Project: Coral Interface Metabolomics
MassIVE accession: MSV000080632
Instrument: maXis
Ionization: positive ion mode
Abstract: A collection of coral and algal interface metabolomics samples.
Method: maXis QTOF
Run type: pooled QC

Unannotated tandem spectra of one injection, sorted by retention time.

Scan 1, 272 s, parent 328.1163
123.076 [14]
196.868 [12]
225.939 [12]
240.064 [13]
282.076 [100]
283.142 [13]
284.087 [14]
284.143 [13]
298.065 [12]
300.085 [29]

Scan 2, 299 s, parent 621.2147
168.039 [7]
233.028 [7]
237.951 [8]
245.075 [7]
291.190 [7]
322.105 [100]
323.105 [13]
352.200 [8]
357.052 [7]
594.556 [7]

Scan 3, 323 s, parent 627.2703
268.097 [100]
269.097 [27]
286.105 [15]
313.129 [52]
313.172 [9]
314.135 [36]
315.139 [18]
336.119 [48]
337.127 [12]
429.120 [10]

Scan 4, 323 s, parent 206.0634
52.919 [40]
134.094 [32]
161.133 [46]
164.869 [36]
168.072 [33]
169.012 [43]
184.085 [31]
184.113 [100]
184.139 [36]
185.113 [50]

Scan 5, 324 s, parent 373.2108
123.036 [9]
139.073 [9]
220.074 [11]
268.096 [100]
269.100 [12]
276.091 [11]
314.082 [11]
316.081 [13]
319.098 [10]
334.092 [18]

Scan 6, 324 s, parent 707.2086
270.878 [10]
297.684 [11]
336.118 [87]
337.121 [16]
338.132 [11]
388.082 [15]
398.092 [75]
416.101 [100]
417.114 [22]
581.115 [10]

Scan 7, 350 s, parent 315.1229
91.050 [14]
105.035 [48]
184.115 [32]
207.038 [16]
225.038 [16]
241.111 [13]
268.095 [100]
269.102 [21]
286.106 [13]
287.103 [14]

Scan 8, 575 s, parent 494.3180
91.052 [19]
147.118 [14]
253.040 [66]
253.104 [13]
254.046 [16]
309.104 [100]
310.100 [24]
365.169 [39]
366.177 [27]
391.195 [15]

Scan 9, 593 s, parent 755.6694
206.895 [22]
372.735 [24]
374.733 [20]
428.694 [26]
430.693 [39]
432.694 [60]
434.687 [26]
486.659 [40]
488.655 [50]
490.654 [100]

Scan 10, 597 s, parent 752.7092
372.740 [39]
374.734 [66]
376.728 [35]
428.700 [45]
429.739 [29]
430.697 [61]
432.689 [100]
434.688 [34]
485.692 [31]
488.658 [34]

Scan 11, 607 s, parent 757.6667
372.737 [33]
376.740 [25]
430.700 [36]
432.694 [52]
434.691 [65]
488.659 [39]
490.652 [100]
492.650 [49]
546.611 [76]
548.612 [38]

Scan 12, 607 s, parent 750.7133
372.736 [91]
374.737 [59]
425.743 [35]
427.740 [43]
428.699 [46]
430.696 [83]
432.694 [100]
483.695 [55]
485.699 [32]
486.661 [35]

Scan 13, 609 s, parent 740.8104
309.825 [41]
314.775 [49]
362.827 [41]
365.786 [48]
367.782 [100]
369.780 [34]
370.742 [39]
372.740 [48]
420.792 [32]
422.779 [26]

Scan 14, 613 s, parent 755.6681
256.821 [33]
428.696 [33]
430.698 [49]
432.694 [66]
434.690 [43]
486.660 [52]
488.658 [75]
490.651 [100]
492.650 [46]
546.613 [32]

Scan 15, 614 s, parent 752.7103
372.739 [47]
374.729 [49]
376.734 [47]
428.700 [30]
429.738 [30]
430.696 [100]
432.691 [53]
434.690 [59]
485.691 [39]
488.652 [43]

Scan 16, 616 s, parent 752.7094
256.819 [50]
374.730 [28]
428.696 [29]
430.697 [67]
432.692 [100]
434.688 [45]
483.698 [36]
486.658 [56]
488.651 [77]
490.653 [57]

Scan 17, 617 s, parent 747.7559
370.737 [39]
371.773 [42]
372.738 [100]
374.735 [89]
424.774 [33]
425.739 [41]
427.740 [47]
428.703 [70]
430.697 [75]
432.697 [49]

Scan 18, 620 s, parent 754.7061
256.818 [28]
312.785 [20]
428.699 [32]
430.698 [71]
432.694 [89]
434.690 [40]
486.659 [40]
487.699 [24]
488.653 [100]
490.653 [58]

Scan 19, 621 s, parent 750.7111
254.820 [42]
370.736 [35]
372.736 [53]
374.734 [81]
376.730 [51]
427.737 [51]
430.697 [74]
432.690 [100]
486.656 [44]
536.708 [32]

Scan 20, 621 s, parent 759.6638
256.818 [32]
314.776 [36]
388.710 [30]
430.694 [66]
434.701 [33]
486.655 [40]
488.656 [71]
490.652 [100]
544.610 [84]
546.617 [66]

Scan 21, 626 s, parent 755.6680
428.698 [47]
430.698 [80]
432.694 [94]
434.692 [83]
486.656 [47]
488.656 [81]
490.651 [100]
492.652 [55]
544.624 [45]
546.618 [41]

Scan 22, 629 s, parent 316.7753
140.900 [100]
161.136 [57]
169.030 [64]
186.106 [56]
213.115 [55]
231.127 [58]
237.109 [79]
258.135 [56]
273.200 [53]
274.078 [68]

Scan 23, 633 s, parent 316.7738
71.958 [38]
80.943 [59]
105.032 [42]
109.073 [39]
138.904 [41]
142.906 [37]
213.111 [67]
231.142 [45]
237.106 [40]
315.181 [100]

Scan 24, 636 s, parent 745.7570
369.777 [53]
370.739 [53]
371.780 [36]
372.736 [100]
374.734 [48]
423.745 [34]
425.738 [91]
427.739 [56]
428.704 [62]
478.745 [47]

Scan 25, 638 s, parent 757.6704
254.824 [24]
256.819 [29]
430.698 [38]
432.692 [44]
434.694 [28]
488.656 [100]
490.652 [71]
492.651 [53]
544.619 [27]
546.615 [37]

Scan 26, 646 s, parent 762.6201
254.820 [47]
256.819 [49]
372.736 [50]
430.695 [43]
432.691 [53]
488.660 [62]
490.650 [48]
546.614 [77]
548.610 [100]
550.608 [59]

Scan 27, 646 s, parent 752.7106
374.735 [35]
376.732 [25]
428.699 [34]
430.697 [99]
432.691 [100]
434.694 [35]
485.697 [26]
486.656 [41]
488.654 [45]
490.651 [31]

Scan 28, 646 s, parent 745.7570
314.771 [38]
369.782 [43]
370.738 [40]
372.738 [91]
374.734 [100]
422.778 [32]
425.739 [42]
427.735 [49]
428.700 [63]
480.737 [38]

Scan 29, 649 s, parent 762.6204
256.822 [37]
430.694 [65]
432.692 [41]
488.655 [45]
490.654 [56]
492.652 [67]
546.609 [38]
548.610 [100]
550.611 [56]
604.575 [38]

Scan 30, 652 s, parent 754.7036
256.821 [38]
372.739 [32]
374.735 [23]
376.729 [23]
428.695 [25]
430.694 [69]
432.692 [84]
434.691 [52]
486.651 [25]
488.655 [100]
